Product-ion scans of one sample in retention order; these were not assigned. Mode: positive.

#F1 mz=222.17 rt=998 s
No.	mass/charge	intensity
1	91.929	70
2	92.999	66
3	93.939	27
4	115.896	36
5	128.947	49
6	142.097	46
7	143.142	184
8	144.016	184
9	193.121	24
10	194.079	34
11	195.051	42
12	205.188	160
13	206.152	177
14	207.175	999
15	219.213	30
16	220.192	81

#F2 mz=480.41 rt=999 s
No.	mass/charge	intensity
1	205.088	23
2	209.934	29
3	214.122	28
4	241.163	21
5	279.114	29
6	279.967	40
7	316.325	27
8	328.927	29
9	365.237	142
10	366.226	22
11	382.412	24
12	396.405	100
13	414.326	375
14	415.369	79
15	416.443	51
16	423.666	27
17	425.680	24
18	430.194	25
19	434.412	97
20	438.414	22
21	442.293	190
22	443.285	83
23	444.491	243
24	448.337	999
25	452.391	67
26	453.405	36
27	462.302	153
28	463.184	24

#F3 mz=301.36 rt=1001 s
No.	mass/charge	intensity
1	103.855	131
2	105.051	119
3	121.104	156
4	125.039	292
5	135.106	550
6	145.149	326
7	170.993	324
8	187.233	357
9	201.094	259
10	214.090	149
11	215.146	750
12	216.914	999
13	223.217	121
14	231.219	117
15	235.118	199
16	243.057	778
17	243.904	884
18	245.282	342
19	260.129	292
20	267.266	116
21	269.065	667
22	271.254	318
23	272.292	185
24	273.041	193
25	277.836	380
26	278.874	215
27	284.236	233
28	286.185	589

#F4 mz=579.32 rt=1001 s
No.	mass/charge	intensity
1	301.282	999
2	340.664	50
3	546.234	131
4	547.107	232

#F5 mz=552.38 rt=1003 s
No.	mass/charge	intensity
1	263.261	41
2	279.855	102
3	280.713	618
4	281.763	92
5	295.348	403
6	298.274	286
7	299.711	34
8	304.769	20
9	313.777	496
10	314.709	20
11	323.672	114
12	326.342	48
13	327.107	73
14	328.109	171
15	329.068	309
16	330.255	999
17	335.699	30
18	519.201	557
19	520.257	173

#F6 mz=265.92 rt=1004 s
No.	mass/charge	intensity
1	94.904	22
2	105.111	34
3	107.984	38
4	111.929	52
5	133.132	36
6	136.943	31
7	139.142	35
8	142.046	72
9	147.000	50
10	149.921	22
11	167.073	50
12	168.030	81
13	180.196	62
14	182.163	999
15	189.241	71
16	206.153	88
17	207.041	73
18	219.239	25
19	220.135	66
20	221.999	72
21	223.026	36
22	224.206	293
23	250.299	24
24	253.981	77
25	256.028	28

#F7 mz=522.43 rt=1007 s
No.	mass/charge	intensity
1	378.186	41
2	408.407	44
3	426.297	119
4	427.391	20
5	444.244	113
6	445.394	38
7	462.358	223
8	463.408	63
9	486.296	670
10	487.403	172
11	503.742	112
12	504.353	999
13	505.363	299

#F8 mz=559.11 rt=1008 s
No.	mass/charge	intensity
1	301.250	940
2	302.240	999
3	526.046	54
4	538.149	285

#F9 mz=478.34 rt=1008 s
No.	mass/charge	intensity
1	164.143	36
2	186.974	44
3	203.945	47
4	204.892	119
5	210.755	56
6	221.912	49
7	260.098	101
8	276.114	155
9	279.331	79
10	316.234	66
11	363.205	276
12	364.163	151
13	380.326	33
14	387.272	29
15	396.454	173
16	398.210	31
17	414.338	999
18	415.376	217
19	424.294	137
20	432.421	71
21	440.237	105
22	442.351	953
23	443.466	194
24	446.164	368
25	450.430	321
26	451.429	72
27	460.357	805
28	461.312	160

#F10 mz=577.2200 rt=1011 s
No.	mass/charge	intensity
1	336.767	87
2	518.303	537
3	543.615	67
4	544.404	849
5	545.308	999

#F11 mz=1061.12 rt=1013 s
No.	mass/charge	intensity
1	579.238	111
2	647.202	185
3	783.239	28
4	805.141	23
5	857.351	999
6	924.522	51
7	925.147	140
8	992.251	101
9	993.128	215
10	1014.910	27
11	1043.510	22

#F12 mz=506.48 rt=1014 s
No.	mass/charge	intensity
1	246.213	89
2	247.121	281
3	264.137	245
4	265.036	157
5	302.206	112
6	349.198	160
7	356.337	71
8	369.921	65
9	382.308	163
10	383.333	97
11	404.158	81
12	410.365	641
13	411.381	111
14	418.340	772
15	419.421	212
16	427.358	62
17	428.321	80
18	437.982	69
19	442.298	108
20	446.159	999
21	447.343	202
22	464.331	360
23	465.371	72
24	470.316	623
25	471.378	114
26	478.409	574
27	479.370	119
28	488.050	53

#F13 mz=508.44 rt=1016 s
No.	mass/charge	intensity
1	146.923	82
2	246.298	186
3	247.022	268
4	248.108	69
5	266.169	175
6	351.162	183
7	355.992	112
8	382.294	98
9	406.255	136
10	407.224	79
11	410.261	666
12	411.400	155
13	419.684	88
14	420.314	819
15	421.450	217
16	428.386	129
17	442.390	158
18	447.681	144
19	448.297	999
20	449.295	267
21	466.316	304
22	467.358	139
23	470.339	572
24	471.450	114
25	472.320	113
26	480.299	459
27	481.262	130
28	490.157	128

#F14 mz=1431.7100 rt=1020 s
No.	mass/charge	intensity
1	657.417	87
2	658.487	22
3	659.483	138
4	660.506	40
5	817.366	43
6	819.581	72
7	877.356	22
8	1101.532	601
9	1102.612	310
10	1103.666	999
11	1104.639	493
12	1183.699	25
13	1184.796	28
14	1203.573	513
15	1204.621	256
16	1331.571	73
17	1332.703	30
18	1333.769	57
19	1334.732	38
20	1361.581	33
21	1362.653	27

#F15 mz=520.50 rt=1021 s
No.	mass/charge	intensity
1	164.114	69
2	247.167	216
3	264.066	194
4	278.303	70
5	279.231	97
6	363.262	193
7	380.226	72
8	396.197	97
9	418.250	98
10	424.402	540
11	425.453	146
12	432.265	824
13	433.376	215
14	441.728	68
15	442.475	141
16	443.253	51
17	456.282	133
18	460.220	999
19	461.326	256
20	478.368	388
21	479.375	130
22	484.370	572
23	485.379	137
24	488.174	90
25	492.488	425
26	493.401	162
27	502.291	80
28	503.186	100

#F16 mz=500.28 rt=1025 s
No.	mass/charge	intensity
1	183.881	40
2	354.210	45
3	372.243	46
4	378.289	22
5	380.225	51
6	386.323	21
7	390.265	112
8	404.406	42
9	408.290	542
10	421.965	195
11	432.160	53
12	440.084	389
13	450.292	352
14	467.426	127
15	468.120	999
16	481.402	47
17	482.202	93

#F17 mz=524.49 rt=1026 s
No.	mass/charge	intensity
1	408.304	44
2	409.358	22
3	426.391	127
4	427.353	97
5	435.322	58
6	436.346	125
7	437.221	23
8	444.399	40
9	445.458	36
10	446.337	25
11	462.502	55
12	463.369	351
13	464.392	999
14	465.322	209
15	486.340	413
16	487.337	344
17	488.417	75
18	505.433	51
19	506.412	127
20	507.421	54

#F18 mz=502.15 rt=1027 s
No.	mass/charge	intensity
1	186.078	64
2	354.309	31
3	355.293	47
4	372.404	72
5	373.197	64
6	380.711	39
7	385.962	44
8	390.941	57
9	392.232	134
10	404.289	35
11	405.428	38
12	408.229	135
13	409.230	635
14	410.262	820
15	423.089	288
16	424.140	287
17	440.326	100
18	441.079	688
19	442.265	627
20	451.225	434
21	452.288	999
22	459.302	183
23	468.196	37
24	469.269	591
25	470.231	708
26	483.086	106
27	484.157	346
28	487.086	54

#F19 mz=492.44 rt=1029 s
No.	mass/charge	intensity
1	273.987	79
2	293.231	93
3	306.312	99
4	330.122	66
5	357.266	71
6	377.264	381
7	394.346	52
8	410.423	221
9	416.381	98
10	421.205	89
11	424.454	72
12	428.262	999
13	429.501	280
14	432.397	92
15	438.513	154
16	442.258	53
17	446.351	126
18	448.393	55
19	454.220	68
20	456.421	639
21	457.373	182
22	460.387	190
23	462.278	74
24	463.777	66
25	464.445	272
26	474.105	360
27	474.858	132
28	475.672	87

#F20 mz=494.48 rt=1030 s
No.	mass/charge	intensity
1	205.124	39
2	236.122	91
3	292.051	46
4	301.276	57
5	330.170	89
6	375.441	59
7	379.233	121
8	391.326	53
9	407.405	121
10	410.391	77
11	411.740	46
12	426.360	98
13	428.430	419
14	429.413	105
15	430.409	63
16	438.333	126
17	439.140	63
18	448.423	315
19	456.453	215
20	458.417	999
21	459.266	242
22	462.378	51
23	463.213	49
24	466.409	272
25	475.709	185
26	476.328	517
27	477.235	91
28	486.256	51

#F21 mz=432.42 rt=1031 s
No.	mass/charge	intensity
1	163.967	161
2	176.115	115
3	198.999	104
4	205.815	181
5	207.084	144
6	223.875	295
7	225.992	261
8	254.151	208
9	266.079	152
10	362.439	132
11	363.260	172
12	364.170	81
13	368.157	113
14	384.420	151
15	387.853	222
16	395.279	223
17	396.305	173
18	397.202	335
19	400.317	699
20	403.487	82
21	404.157	486
22	405.415	454
23	407.413	78
24	409.082	167
25	414.286	999
26	415.147	297
27	416.308	266
28	423.841	90

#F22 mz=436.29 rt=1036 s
No.	mass/charge	intensity
1	149.063	21
2	150.077	31
3	162.120	22
4	175.980	44
5	176.979	299
6	189.174	22
7	194.040	224
8	212.259	191
9	213.005	338
10	229.977	999
11	236.247	21
12	296.109	29
13	352.197	35
14	382.239	38
15	400.264	432
16	418.286	96

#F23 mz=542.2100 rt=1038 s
No.	mass/charge	intensity
1	436.174	231
2	437.208	141
3	468.060	999
4	469.022	557
5	523.440	31

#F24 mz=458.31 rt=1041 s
No.	mass/charge	intensity
1	164.040	70
2	167.007	32
3	182.222	28
4	183.928	25
5	184.905	47
6	202.093	55
7	286.348	58
8	352.361	25
9	370.343	174
10	388.314	27
11	390.229	54
12	402.303	101
13	408.204	460
14	426.236	999
15	439.954	46

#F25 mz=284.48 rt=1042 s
No.	mass/charge	intensity
1	87.905	999
2	88.905	52
3	102.053	227
4	170.091	29
5	171.163	29
6	184.003	22
7	185.145	57
8	186.980	21
9	198.075	44
10	199.238	160
11	200.223	29
12	238.013	25
13	242.195	43
14	260.846	97
15	262.020	28
16	266.127	46

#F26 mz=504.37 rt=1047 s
No.	mass/charge	intensity
1	302.089	110
2	408.316	55
3	426.386	25
4	444.232	999
5	445.308	204

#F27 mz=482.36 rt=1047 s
No.	mass/charge	intensity
1	232.131	84
2	354.251	77
3	386.299	87
4	390.329	154
5	422.015	999
6	436.294	804
7	437.506	163
8	444.279	326
9	445.405	91
10	446.470	75
11	450.167	717

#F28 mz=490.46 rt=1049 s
No.	mass/charge	intensity
1	177.110	65
2	193.959	23
3	431.856	22
4	454.306	999
5	455.406	277
6	458.168	124
7	461.987	21
8	472.345	34
9	481.326	25

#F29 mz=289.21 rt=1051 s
No.	mass/charge	intensity
1	149.171	76
2	160.999	45
3	162.097	41
4	163.179	28
5	190.031	43
6	191.244	99
7	203.148	40
8	216.758	24
9	219.247	72
10	220.991	999
11	221.845	26
12	233.142	38
13	237.729	33
14	245.212	35
15	246.844	39
16	271.216	116
17	272.866	77
18	275.136	28

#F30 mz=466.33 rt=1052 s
No.	mass/charge	intensity
1	145.981	64
2	146.918	54
3	153.957	62
4	154.961	107
5	164.045	245
6	165.113	61
7	172.097	178
8	181.994	151
9	183.037	106
10	189.100	50
11	199.999	178
12	200.926	28
13	224.252	72
14	232.215	31
15	234.231	31
16	236.281	54
17	242.242	97
18	259.977	190
19	352.255	93
20	370.244	276
21	378.105	999
22	388.415	77
23	406.271	276
24	423.652	27
25	424.297	176
26	430.327	116
27	448.251	47
28	449.326	31

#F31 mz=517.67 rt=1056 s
No.	mass/charge	intensity
1	222.251	90
2	276.931	127
3	324.192	96
4	370.228	144
5	380.281	75
6	406.231	139
7	430.411	115
8	432.339	331
9	438.407	157
10	444.265	83
11	448.161	186
12	462.303	280
13	464.282	124
14	466.098	752
15	475.571	122
16	476.258	999
17	477.398	110
18	478.178	145
19	479.160	111
20	480.163	104
21	486.295	124
22	487.375	196
23	492.244	131
24	494.266	858
25	495.393	151
26	498.169	260
27	499.997	101
28	508.285	534

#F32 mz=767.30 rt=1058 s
No.	mass/charge	intensity
1	517.179	470
2	517.792	660
3	518.427	999

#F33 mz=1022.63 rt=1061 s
No.	mass/charge	intensity
1	337.383	230
2	345.208	107
3	404.423	196
4	423.285	177
5	464.279	123
6	476.401	182
7	477.669	174
8	484.215	160
9	494.767	289
10	498.344	194
11	520.437	104
12	586.632	218
13	596.520	492
14	610.306	161
15	636.687	999
16	697.580	173
17	767.445	112
18	773.434	738
19	800.546	416
20	863.180	189
21	878.284	210
22	925.300	174
23	948.499	186
24	961.538	95
25	962.858	208
26	965.677	158
27	978.682	298
28	991.071	195

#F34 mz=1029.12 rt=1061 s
No.	mass/charge	intensity
1	374.371	58
2	466.067	159
3	474.500	65
4	485.293	165
5	500.944	58
6	518.301	227
7	520.337	212
8	522.469	76
9	526.624	107
10	529.595	255
11	530.310	727
12	531.418	381
13	545.546	77
14	598.501	115
15	600.000	325
16	624.192	165
17	729.788	61
18	756.361	639
19	778.514	489
20	779.786	999
21	796.002	341
22	826.993	81
23	891.991	135
24	903.192	87
25	948.349	96
26	960.249	230
27	1010.376	228
28	1011.691	104

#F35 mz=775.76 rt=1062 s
No.	mass/charge	intensity
1	462.281	70
2	463.231	25
3	466.264	37
4	497.062	49
5	498.042	56
6	517.340	32
7	518.017	22
8	524.349	25
9	525.435	441
10	526.157	999
11	526.857	627
12	551.851	35
13	554.514	57
14	555.248	151
15	556.128	58
16	589.983	37

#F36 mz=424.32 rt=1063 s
No.	mass/charge	intensity
1	146.964	21
2	164.020	33
3	168.135	32
4	168.954	24
5	182.078	23
6	186.137	28
7	200.161	62
8	201.104	26
9	211.802	22
10	214.874	25
11	218.048	77
12	235.891	37
13	273.122	23
14	282.154	37
15	370.023	57
16	371.315	40
17	378.305	57
18	388.255	169
19	391.699	145
20	392.309	999
21	405.887	92

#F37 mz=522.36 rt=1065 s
No.	mass/charge	intensity
1	247.071	281
2	248.108	94
3	260.297	125
4	264.239	160
5	266.147	176
6	365.170	147
7	396.266	121
8	397.231	156
9	424.389	705
10	425.438	482
11	432.352	95
12	433.333	449
13	434.261	999
14	435.218	217
15	456.192	190
16	461.262	835
17	462.406	995
18	463.371	256
19	479.292	182
20	480.349	299
21	481.272	92
22	484.320	645
23	485.434	520
24	486.680	147
25	493.273	340
26	494.223	595
27	495.362	156
28	504.505	97

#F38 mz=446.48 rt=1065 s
No.	mass/charge	intensity
1	200.124	32
2	250.174	83
3	260.133	57
4	279.224	120
5	303.209	53
6	304.126	21
7	410.341	999
8	411.375	253
9	414.288	183
10	415.443	50
11	428.241	724
12	429.350	162

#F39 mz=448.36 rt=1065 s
No.	mass/charge	intensity
1	132.826	47
2	145.886	37
3	173.074	50
4	182.954	59
5	189.013	52
6	206.012	72
7	214.088	117
8	237.195	24
9	251.041	49
10	261.870	22
11	266.019	26
12	279.286	226
13	305.215	51
14	306.321	104
15	330.063	35
16	353.219	36
17	353.962	42
18	385.331	36
19	400.895	40
20	406.122	215
21	410.418	876
22	411.423	180
23	412.447	446
24	416.428	326
25	427.184	38
26	430.395	999
27	431.488	77

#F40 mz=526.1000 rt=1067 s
No.	mass/charge	intensity
1	242.205	31
2	260.096	40
3	370.286	54
4	378.230	171
5	390.263	34
6	406.234	151
7	427.330	31
8	430.354	63
9	435.495	57
10	437.420	104
11	438.294	45
12	448.143	72
13	462.278	37
14	463.234	57
15	464.415	75
16	465.537	331
17	466.167	999
18	479.372	70
19	480.263	72
20	481.405	35
21	483.991	42
22	487.594	191
23	492.283	32
24	495.566	37
25	496.181	52
26	497.326	111
27	498.249	52
28	507.518	47

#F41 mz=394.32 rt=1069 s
No.	mass/charge	intensity
1	131.982	48
2	133.065	55
3	134.966	27
4	167.926	144
5	168.928	192
6	170.003	999
7	171.010	675
8	185.897	66
9	187.075	57
10	188.027	440
11	189.034	47
12	224.170	50
13	236.189	26
14	253.990	27
15	310.139	33
16	338.268	25
17	356.285	148
18	357.256	26
19	376.214	70

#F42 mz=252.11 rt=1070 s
No.	mass/charge	intensity
1	130.087	69
2	133.043	70
3	142.958	44
4	169.003	898
5	172.153	134
6	188.009	22
7	195.128	62
8	216.242	999
9	231.892	107
10	234.134	202
11	240.278	815
12	243.138	46
13	246.150	43

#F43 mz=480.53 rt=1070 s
No.	mass/charge	intensity
1	206.207	253
2	224.104	97
3	239.970	220
4	313.721	141
5	370.444	150
6	392.308	324
7	414.307	172
8	423.346	182
9	424.340	145
10	425.704	164
11	428.213	157
12	430.210	195
13	432.285	145
14	436.408	185
15	441.062	229
16	443.248	327
17	444.290	280
18	448.239	117
19	450.308	482
20	452.465	109
21	455.275	209
22	462.270	999
23	463.267	145
24	464.355	538
25	465.970	233
26	467.252	105
27	471.543	423
28	476.208	260

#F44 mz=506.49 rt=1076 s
No.	mass/charge	intensity
1	171.181	63
2	183.086	46
3	213.046	68
4	220.249	39
5	226.229	53
6	243.150	127
7	249.314	41
8	287.309	60
9	302.026	42
10	318.309	48
11	337.124	61
12	337.998	39
13	365.221	68
14	381.255	276
15	421.441	46
16	426.468	40
17	444.340	48
18	446.436	74
19	448.514	97
20	454.142	70
21	468.394	999
22	469.402	256
23	470.294	123
24	473.763	105
25	474.406	362
26	475.447	71
27	488.180	628
28	489.440	123

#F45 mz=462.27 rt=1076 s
No.	mass/charge	intensity
1	149.130	23
2	166.131	63
3	188.056	25
4	205.985	45
5	215.061	35
6	261.167	51
7	264.988	23
8	316.269	22
9	337.349	284
10	359.899	26
11	363.257	310
12	378.206	157
13	380.287	66
14	394.371	28
15	398.324	306
16	399.413	22
17	406.421	62
18	424.460	30
19	426.398	999
20	427.446	137
21	430.379	81
22	434.306	532
23	435.222	83
24	443.488	66
25	444.325	85

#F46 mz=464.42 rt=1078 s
No.	mass/charge	intensity
1	166.064	54
2	186.043	38
3	188.052	50
4	260.284	105
5	279.212	87
6	316.066	61
7	316.696	53
8	337.305	27
9	338.406	53
10	339.324	23
11	365.185	304
12	366.365	42
13	376.261	22
14	380.171	131
15	382.361	118
16	398.312	202
17	399.323	32
18	400.665	36
19	408.477	67
20	426.310	999
21	427.200	140
22	432.207	31
23	436.242	416
24	437.433	55
25	445.264	22
26	446.277	87
27	447.377	34
28	448.029	44

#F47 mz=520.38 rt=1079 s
No.	mass/charge	intensity
1	187.156	61
2	218.982	76
3	236.211	222
4	247.172	324
5	248.213	43
6	260.103	70
7	264.179	176
8	279.173	113
9	363.156	130
10	370.296	50
11	380.212	43
12	396.356	161
13	418.364	78
14	424.313	421
15	425.286	98
16	432.364	851
17	433.353	172
18	442.346	117
19	456.378	125
20	460.258	999
21	461.378	225
22	478.426	307
23	479.326	75
24	484.319	489
25	485.477	108
26	492.265	535
27	493.410	97
28	502.489	88

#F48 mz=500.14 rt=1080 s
No.	mass/charge	intensity
1	370.299	28
2	371.357	25
3	379.238	57
4	380.257	97
5	402.360	24
6	403.392	22
7	407.080	38
8	408.257	54
9	426.282	28
10	431.038	20
11	466.504	141
12	467.268	999
13	468.193	919

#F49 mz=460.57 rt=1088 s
No.	mass/charge	intensity
1	214.178	53
2	227.068	39
3	236.275	42
4	261.001	28
5	313.933	29
6	318.093	60
7	347.380	34
8	350.073	31
9	364.267	30
10	368.240	66
11	372.421	108
12	392.021	41
13	398.487	72
14	400.289	441
15	402.768	30
16	416.285	38
17	421.924	56
18	424.361	999
19	425.316	272
20	427.218	31
21	428.320	239
22	430.365	125
23	432.499	50
24	442.263	510
25	443.233	146
26	444.135	58
27	445.288	58
28	450.890	64

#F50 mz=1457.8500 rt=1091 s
No.	mass/charge	intensity
1	657.405	156
2	658.617	27
3	817.463	75
4	818.460	25
5	1031.506	26
6	1129.049	52
7	1129.677	999
8	1130.623	508
9	1201.581	403
10	1202.687	147
11	1359.719	87
12	1360.779	48
13	1387.557	51
14	1388.743	31

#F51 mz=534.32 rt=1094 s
No.	mass/charge	intensity
1	233.113	24
2	261.105	110
3	278.179	132
4	373.870	21
5	424.299	165
6	425.500	29
7	432.256	261
8	433.440	24
9	442.501	32
10	443.438	25
11	448.149	23
12	460.338	272
13	461.298	91
14	470.120	40
15	473.250	53
16	474.272	41
17	475.262	29
18	478.344	133
19	484.072	215
20	488.286	23
21	492.417	28
22	498.236	184
23	499.443	73
24	502.366	102
25	506.332	173
26	507.213	62
27	515.269	60
28	515.964	999

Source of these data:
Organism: Okeania hirsuta
Project: Cyanobacteria, Okeania hirsuta
Accession: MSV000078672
